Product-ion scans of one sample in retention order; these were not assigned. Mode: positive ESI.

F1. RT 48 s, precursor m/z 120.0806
- +++ >50%: 120.0807
- + <15%: 105.0405

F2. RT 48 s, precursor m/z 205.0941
- +++ >50%: 188.0695
- ++ 15-50%: 181.9523,205.0974
- + <15%: 89.9344,146.0553,147.1144,159.0884,170.0598,186.9486,189.0765

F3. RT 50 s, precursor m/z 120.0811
- +++ >50%: 120.0806
- + <15%: 84.9623

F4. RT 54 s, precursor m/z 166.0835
- +++ >50%: 120.0803,166.0854
- + <15%: 103.0556,121.0846,131.0520,143.9949,162.0070

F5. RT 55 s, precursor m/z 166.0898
- +++ >50%: 120.0799,166.0858
- + <15%: 103.0540,121.0822,131.0452,143.9942,149.0582

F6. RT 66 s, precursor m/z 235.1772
- +++ >50%: 235.1781
- ++ 15-50%: 86.0974,174.0509,198.9557,217.1006,223.1091
- + <15%: 143.9473,156.2007,174.0782,199.1023

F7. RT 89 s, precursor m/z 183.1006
- +++ >50%: 183.0987
- + <15%: 120.0893,125.0639,131.9740,141.9464,143.9981,154.9916,159.9692,160.9615,177.9785

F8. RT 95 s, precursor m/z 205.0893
- +++ >50%: 188.0696
- ++ 15-50%: 189.0721
- + <15%: 86.0593,117.9367,146.0659,153.9552,159.0974,169.0934,187.0941

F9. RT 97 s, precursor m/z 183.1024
- +++ >50%: 159.9682,177.9749
- ++ 15-50%: 115.9737,125.0294,131.9738,132.9690,137.0940,138.0881,142.9575,165.0930

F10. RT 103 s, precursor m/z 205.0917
- +++ >50%: 188.0696
- ++ 15-50%: 146.0577,205.0943
- + <15%: 118.0679,144.0800,170.0573,181.0077,187.0936,189.0801,190.0769

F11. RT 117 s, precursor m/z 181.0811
- +++ >50%: 181.0781
- + <15%: 105.0338,121.1005,157.9726,159.9636,178.9942

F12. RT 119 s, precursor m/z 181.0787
- +++ >50%: 181.0782
- + <15%: 97.9686,111.9709,112.9688,113.9575,154.9897,165.0502,167.1012,176.9751,177.9751

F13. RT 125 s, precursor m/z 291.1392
- +++ >50%: 291.1408
- ++ 15-50%: 139.0378
- + <15%: 123.0419,124.0466,140.0358,147.0425,202.0555,213.1090,246.2247,257.0956

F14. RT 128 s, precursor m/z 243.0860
- +++ >50%: 243.0832
- ++ 15-50%: 109.1032,155.0678,165.0533,181.0472,183.1057,225.0773
- + <15%: 133.0259,170.0756,225.1124

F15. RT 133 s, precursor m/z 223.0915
- +++ >50%: 223.0926
- + <15%: 165.0528,167.0725,199.9823

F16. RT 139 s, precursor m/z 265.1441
- +++ >50%: 95.0494,119.0853,129.0672,146.1059,149.0938,159.0808,161.0928,172.9914,203.0637,223.0980

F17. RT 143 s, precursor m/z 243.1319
- +++ >50%: 197.1279,243.1301
- ++ 15-50%: 167.1113,169.0805,185.0762,186.0597,198.1373,225.1139
- + <15%: 214.0834,225.1426

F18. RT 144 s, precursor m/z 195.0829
- +++ >50%: 195.0862
- ++ 15-50%: 138.0635
- + <15%: 126.9697,135.0401,149.0565,177.0877,179.1079

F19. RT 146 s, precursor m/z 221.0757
- +++ >50%: 221.0793
- ++ 15-50%: 84.9585

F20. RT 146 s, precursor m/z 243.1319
- +++ >50%: 197.1242,243.1315
- ++ 15-50%: 132.0988,209.0756
- + <15%: 84.0409,86.0982,115.0780,197.0881,207.0942,208.1465

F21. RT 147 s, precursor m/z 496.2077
- +++ >50%: 185.0807
- ++ 15-50%: 281.1011,317.1205
- + <15%: 209.0769,219.1128,227.0912,263.0905,297.1355,347.1289,494.1830

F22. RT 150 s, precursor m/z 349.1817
- +++ >50%: 349.1796
- ++ 15-50%: 185.0834
- + <15%: 173.1305,186.0836,201.0898,209.0574,223.0148,268.1026,303.1025,323.0054

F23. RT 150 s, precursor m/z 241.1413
- +++ >50%: 241.1383
- ++ 15-50%: 132.1015,163.1119,173.9916,197.1223,197.1641
- + <15%: 205.1169,225.1420

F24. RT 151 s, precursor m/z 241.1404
- +++ >50%: 241.1407
- ++ 15-50%: 85.0255,132.1041,197.1242
- + <15%: 86.0960,127.1146,141.0569,167.0665,187.0276,206.0800

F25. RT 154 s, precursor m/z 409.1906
- +++ >50%: 137.0565,265.1093,271.0578,276.1413,360.9723
- ++ 15-50%: 235.0923,249.1120,274.1129,289.1446,325.1970

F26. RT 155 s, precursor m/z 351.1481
- +++ >50%: 283.0955,315.1190,351.1433
- ++ 15-50%: 168.0512,209.0966,283.1517,284.1046,303.1198,304.1284,333.1342

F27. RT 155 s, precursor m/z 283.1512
- +++ >50%: 283.1489
- ++ 15-50%: 265.1378
- + <15%: 189.0902,193.0408,228.9398,229.1176,249.1498,261.1277,265.1063,281.1254

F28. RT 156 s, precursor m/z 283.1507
- +++ >50%: 283.1505
- + <15%: 189.1315,201.9934,219.1866,227.2040,237.0284,247.1047,259.0314,265.1351,281.1374

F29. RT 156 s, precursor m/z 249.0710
- +++ >50%: 249.0724
- ++ 15-50%: 173.0561,203.0571

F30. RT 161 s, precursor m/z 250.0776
- +++ >50%: 115.0364,187.0796,189.0038,195.0174,233.1544,242.0692
- ++ 15-50%: 204.0726,217.1349,221.1163,233.1178

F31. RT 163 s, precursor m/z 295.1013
- +++ >50%: 133.0508,259.0832
- ++ 15-50%: 115.0444,145.0447,151.0606,205.7894,213.0385,217.0740,223.9321,293.1432

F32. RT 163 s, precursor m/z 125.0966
- +++ >50%: 125.0964
- ++ 15-50%: 107.0827

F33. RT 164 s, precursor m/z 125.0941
- +++ >50%: 125.0954
- ++ 15-50%: 102.9691,107.0813
- + <15%: 84.9583,93.0323,116.8913,120.9830

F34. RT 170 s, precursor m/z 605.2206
- +++ >50%: 605.2278
- + <15%: 119.0493,179.0645,183.0864,250.1250,257.1163,268.1336,341.1506,443.1694,457.1597

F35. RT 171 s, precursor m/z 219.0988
- +++ >50%: 219.1019
- ++ 15-50%: 201.0931
- + <15%: 162.0735,174.0675,193.1245,194.9338

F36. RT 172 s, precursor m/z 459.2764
- +++ >50%: 371.2289,459.2753
- ++ 15-50%: 109.0306,133.0880,181.0944,183.1008,211.1534,265.1574,277.2242,325.1543

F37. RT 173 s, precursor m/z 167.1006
- +++ >50%: 84.9618,162.0011
- ++ 15-50%: 95.0835,124.0831,157.0958
- + <15%: 138.9915

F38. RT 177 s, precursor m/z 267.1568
- +++ >50%: 267.1562
- ++ 15-50%: 249.1142
- + <15%: 123.1125,135.0840,174.9692,184.0536,189.1259,190.1311,211.0746,250.1193

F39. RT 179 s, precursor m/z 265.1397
- +++ >50%: 249.1140,265.1383
- ++ 15-50%: 81.0469,189.0947,229.1215,247.1293
- + <15%: 151.1100,205.0815,231.0991,248.0982

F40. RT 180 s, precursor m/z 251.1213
- +++ >50%: 251.1243
- + <15%: 109.0609,134.0700,163.0719,170.0761,177.0922,205.0089,205.1272,206.0896,209.1531

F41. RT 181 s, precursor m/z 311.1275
- +++ >50%: 311.1242
- ++ 15-50%: 211.0698,293.1241,309.1689
- + <15%: 173.0962,219.0784,237.0915,249.0944,251.1146,295.1294

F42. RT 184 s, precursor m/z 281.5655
- +++ >50%: 181.0501
- ++ 15-50%: 123.0406,159.0260,182.0614,207.1009,219.0134,222.1402,237.0215,238.0224
- + <15%: 120.0906

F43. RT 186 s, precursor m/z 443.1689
- +++ >50%: 443.1653
- ++ 15-50%: 137.0567,181.0529,194.9903,197.0808,215.0154,225.0704,351.0986,401.1635,429.0785

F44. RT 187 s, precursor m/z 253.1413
- +++ >50%: 253.1384
- ++ 15-50%: 235.1255
- + <15%: 97.0639,159.0791,175.0281,177.0918,181.1230,182.9922,217.1475,236.1553

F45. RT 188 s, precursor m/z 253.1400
- +++ >50%: 123.1131,149.0966,164.1111,169.0897,172.0830,176.1171,198.1417,214.1328,235.1319
- ++ 15-50%: 208.1473

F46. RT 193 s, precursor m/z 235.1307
- +++ >50%: 235.1285
- ++ 15-50%: 86.0958,173.0611
- + <15%: 99.9908,113.0573,167.0733,177.0833,191.0689,192.0752,223.1490

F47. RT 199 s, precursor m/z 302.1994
- +++ >50%: 267.1638
- ++ 15-50%: 93.0767,184.1676,231.1427,268.1757
- + <15%: 110.0355,137.0573,181.1259,226.1521,249.1550

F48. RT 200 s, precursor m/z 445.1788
- +++ >50%: 445.1828
- + <15%: 113.0703,141.0975,187.0685,279.0153,280.0886,377.0508,392.2636,393.2067,443.1250

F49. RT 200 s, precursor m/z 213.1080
- +++ >50%: 213.1086
- ++ 15-50%: 95.0848,162.0073,167.0708,195.0961,211.0854
- + <15%: 91.0410,164.1024,193.0581

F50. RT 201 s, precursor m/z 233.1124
- +++ >50%: 233.1128
- ++ 15-50%: 130.9370,133.0548,134.0105,147.1213,174.0863,228.0173

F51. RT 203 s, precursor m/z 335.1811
- +++ >50%: 335.1837
- + <15%: 99.0431,169.0714,184.1011,187.0263,195.0399,195.0961,301.1504,305.0852,319.1530

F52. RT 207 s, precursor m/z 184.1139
- +++ >50%: 161.0966,184.1117
- ++ 15-50%: 95.0179,107.0843,137.0959,177.1278,179.0999
- + <15%: 125.0749,143.0919,162.0049

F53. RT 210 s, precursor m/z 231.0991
- +++ >50%: 231.1011
- ++ 15-50%: 121.0983,143.1024,195.0295
- + <15%: 106.0704,187.1453,205.0901

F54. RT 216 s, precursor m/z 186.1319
- +++ >50%: 163.1135
- ++ 15-50%: 86.0974,182.1373
- + <15%: 159.9762,164.1162,167.1027,179.9791,180.0257,181.1207,181.9503

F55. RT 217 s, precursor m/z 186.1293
- +++ >50%: 163.1150,186.1297
- ++ 15-50%: 127.0743,127.0969,141.0672,165.1084,176.0225,181.1185
- + <15%: 136.9893,181.9472

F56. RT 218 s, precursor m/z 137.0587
- +++ >50%: 93.0686,137.0575
- ++ 15-50%: 91.0568,94.0619,120.0521

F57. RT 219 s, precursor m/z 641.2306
- +++ >50%: 313.0938
- ++ 15-50%: 151.0368,181.0469,211.0698,237.0899,249.0859,295.0745,311.1287,417.1578,641.2226

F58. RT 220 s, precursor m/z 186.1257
- +++ >50%: 163.1143
- ++ 15-50%: 181.1277
- + <15%: 89.0455,97.0649,99.0622,135.0861,139.1179,163.0005,164.1261,177.0154

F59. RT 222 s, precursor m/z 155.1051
- +++ >50%: 155.1032
- ++ 15-50%: 95.0885,109.1057,119.0809
- + <15%: 93.0635,95.0480,109.0669,123.0443,137.0565,137.0974

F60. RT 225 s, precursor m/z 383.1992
- +++ >50%: 383.2047
- ++ 15-50%: 117.1010,123.0397,149.1013,198.0907,309.1699,327.1413,349.2021,381.1846,381.2222

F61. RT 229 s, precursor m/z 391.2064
- +++ >50%: 391.2113
- ++ 15-50%: 389.2527
- + <15%: 95.0891,111.0788,149.0639,167.0690,167.1024,191.0673,192.0669,335.1878

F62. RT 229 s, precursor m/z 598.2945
- +++ >50%: 184.0715,598.2996
- + <15%: 167.0671,234.1017,265.0841,323.1134,351.1241,401.1308,595.2583,596.3220

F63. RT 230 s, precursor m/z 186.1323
- +++ >50%: 163.1126,186.1318
- ++ 15-50%: 127.0942,164.1162
- + <15%: 79.0205,105.9366,113.0275,145.1050,167.1006,181.1245

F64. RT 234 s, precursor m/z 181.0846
- +++ >50%: 181.0838
- ++ 15-50%: 163.0745
- + <15%: 99.0456,108.0829,135.0777,159.9648,164.0796,165.0878,165.1068

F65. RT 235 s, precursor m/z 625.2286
- +++ >50%: 622.0290
- ++ 15-50%: 313.0882,623.0316
- + <15%: 127.0355,151.0366,169.0473,295.1320,349.9615,477.9918,540.0045

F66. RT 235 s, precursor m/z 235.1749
- +++ >50%: 86.0943,95.0853,125.0621,145.0803
- ++ 15-50%: 129.9067,161.0906,215.0351
- + <15%: 129.9232

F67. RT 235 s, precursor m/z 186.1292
- +++ >50%: 163.1144,186.1310
- ++ 15-50%: 93.0373,164.1143,181.1245
- + <15%: 75.0269,127.0920,145.1068,163.1977,181.9496

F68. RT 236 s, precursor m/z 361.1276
- +++ >50%: 361.1308
- ++ 15-50%: 157.0663,177.0547,181.0448,197.1284,261.1455,329.0984,333.1304,359.1100,359.1511

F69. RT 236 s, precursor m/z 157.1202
- +++ >50%: 157.1219
- ++ 15-50%: 81.0727,93.0699,116.9821
- + <15%: 86.0625,126.0055,140.1166

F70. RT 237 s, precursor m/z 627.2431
- +++ >50%: 209.0792
- ++ 15-50%: 167.0700,177.0573,181.0467,181.0870,191.0702,385.1194,624.0393
- + <15%: 182.0565,221.0719

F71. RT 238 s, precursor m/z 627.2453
- +++ >50%: 209.0802
- ++ 15-50%: 191.0681,417.1526
- + <15%: 125.0590,167.0667,177.0495,181.0848,193.0861,210.0795,625.3044

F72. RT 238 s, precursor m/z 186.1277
- +++ >50%: 163.1131,181.1235,186.1301
- + <15%: 84.9617,85.1041,127.0907,128.0984,145.1042,163.9409,164.1205

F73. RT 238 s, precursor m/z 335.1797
- +++ >50%: 335.1810
- + <15%: 97.1035,115.0738,149.0898,197.0637,277.1864,291.0754,319.2336,333.1685,333.3007

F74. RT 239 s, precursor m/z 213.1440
- +++ >50%: 174.0841,176.1528
- ++ 15-50%: 127.1085,143.9920

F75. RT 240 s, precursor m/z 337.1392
- +++ >50%: 335.1829
- ++ 15-50%: 137.0529,153.0874,163.9800,213.1048,253.1708,273.0417,289.0688,298.1497,319.2851

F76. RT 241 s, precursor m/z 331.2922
- +++ >50%: 212.1996,331.2954
- ++ 15-50%: 213.2036,295.1894
- + <15%: 123.0774,211.0721,235.2000,297.1504,302.1138,312.2175

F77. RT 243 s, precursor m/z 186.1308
- +++ >50%: 163.1144,181.1219,186.1299
- + <15%: 99.0621,100.0822,109.1014,127.0996,158.0887,164.1287,181.1004

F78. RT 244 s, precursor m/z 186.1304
- +++ >50%: 163.1135,181.1243,186.1293
- ++ 15-50%: 146.1080,164.1150
- + <15%: 79.0182,89.0426,99.0333,132.0526,167.1055

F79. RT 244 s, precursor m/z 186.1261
- +++ >50%: 163.1140
- ++ 15-50%: 145.1064,181.1265
- + <15%: 97.9910,107.0526,108.0500,121.0654,127.0988,167.9882

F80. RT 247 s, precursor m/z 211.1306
- +++ >50%: 99.0472,175.1076,193.1248,193.1520
- ++ 15-50%: 113.0591,135.0797,135.1196,154.0942,165.0965,202.0384

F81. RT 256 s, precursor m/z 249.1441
- +++ >50%: 249.1458
- ++ 15-50%: 163.1111,215.1443,233.1225
- + <15%: 142.8260,173.1332,183.0266,189.0954,191.1006,221.1522

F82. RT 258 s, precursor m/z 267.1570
- +++ >50%: 267.1545
- + <15%: 83.0488,161.1316,169.0487,207.1321,219.1390,249.1477,250.1132,251.0772,251.1848

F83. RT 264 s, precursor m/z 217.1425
- +++ >50%: 177.0876
- ++ 15-50%: 173.0755,199.1288
- + <15%: 97.0984

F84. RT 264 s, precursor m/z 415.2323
- +++ >50%: 415.2278
- ++ 15-50%: 99.0793,125.0900,159.0805,167.0689,181.0532,187.0939,189.1105,209.0848,271.1115

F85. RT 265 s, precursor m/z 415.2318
- +++ >50%: 99.0443,415.2274
- ++ 15-50%: 95.0509,167.0702,167.1068,175.0789,181.0481,183.1166,191.0766,239.1294

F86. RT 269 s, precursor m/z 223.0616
- +++ >50%: 223.0631
- + <15%: 113.9692,139.0775,165.0189,177.0880,177.1624,192.0010,199.9996,209.0133,210.0119

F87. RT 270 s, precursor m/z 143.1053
- +++ >50%: 143.1082
- ++ 15-50%: 98.9906,113.9588

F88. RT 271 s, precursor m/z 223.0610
- +++ >50%: 207.0312,223.0640
- ++ 15-50%: 109.0638,137.0926,154.0890
- + <15%: 205.0575,210.0098,214.9901

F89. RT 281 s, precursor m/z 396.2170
- +++ >50%: 396.2192
- + <15%: 99.0484,171.1420,194.0189,295.2251,348.2047,354.1581,377.2662,379.2483,394.2244

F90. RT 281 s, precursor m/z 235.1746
- +++ >50%: 86.1016,154.9886,176.0592,176.1336,233.0814

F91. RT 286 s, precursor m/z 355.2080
- +++ >50%: 167.1049
- ++ 15-50%: 93.0686,107.0930,108.0882,167.0660,189.1169,216.1546,269.2101,337.2010,355.2094

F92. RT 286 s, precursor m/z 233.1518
- +++ >50%: 233.1482
- ++ 15-50%: 122.0673,149.0927
- + <15%: 125.0351,158.0573,162.0659,179.1070,230.0155

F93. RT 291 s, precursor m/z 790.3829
- +++ >50%: 387.1788
- ++ 15-50%: 105.0695,388.1825,404.2066,409.1610
- + <15%: 121.0662,267.1212,389.1888,405.2114,406.2030

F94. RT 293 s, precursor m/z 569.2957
- +++ >50%: 569.2904
- ++ 15-50%: 227.1349,235.1340,567.3062
- + <15%: 105.0725,194.1279,257.1887,265.1431,293.1335,477.3015

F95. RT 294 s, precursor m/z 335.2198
- +++ >50%: 335.2179
- + <15%: 129.0678,167.0775,175.0717,188.0942,247.0764,301.2106,316.2814,317.2914,333.1645

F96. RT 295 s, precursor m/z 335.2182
- +++ >50%: 335.2231
- ++ 15-50%: 93.0714,157.1047,333.1668,333.2004
- + <15%: 157.0142,183.1396,205.0735,210.1565,273.1785

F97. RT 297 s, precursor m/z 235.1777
- +++ >50%: 235.1779
- ++ 15-50%: 86.0948
- + <15%: 173.9388,217.0996

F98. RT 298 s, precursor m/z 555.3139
- +++ >50%: 555.3124
- + <15%: 201.1381,209.1232,211.1038,271.0749,293.2145,330.1305,383.2509,487.3565,553.2934

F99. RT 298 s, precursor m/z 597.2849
- +++ >50%: 107.0879,130.0566,209.1178,210.1468,297.1869,353.0649,364.1605,423.2000,595.3458,595.3745

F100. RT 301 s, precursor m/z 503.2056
- +++ >50%: 179.1090,293.1201,503.2066
- ++ 15-50%: 167.0662,176.0447,192.0823,202.0583,209.1452,265.1278,307.1302

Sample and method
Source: Homo sapiens
Mass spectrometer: maXis
Preparation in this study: Skin swabs extracted and analysed by untargeted LC-MS/MS on a maXis QTOF instrument.
Material: skin swab
Clinical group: psoriasis
Project: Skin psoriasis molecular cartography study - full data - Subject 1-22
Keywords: Skin, Psoriasis
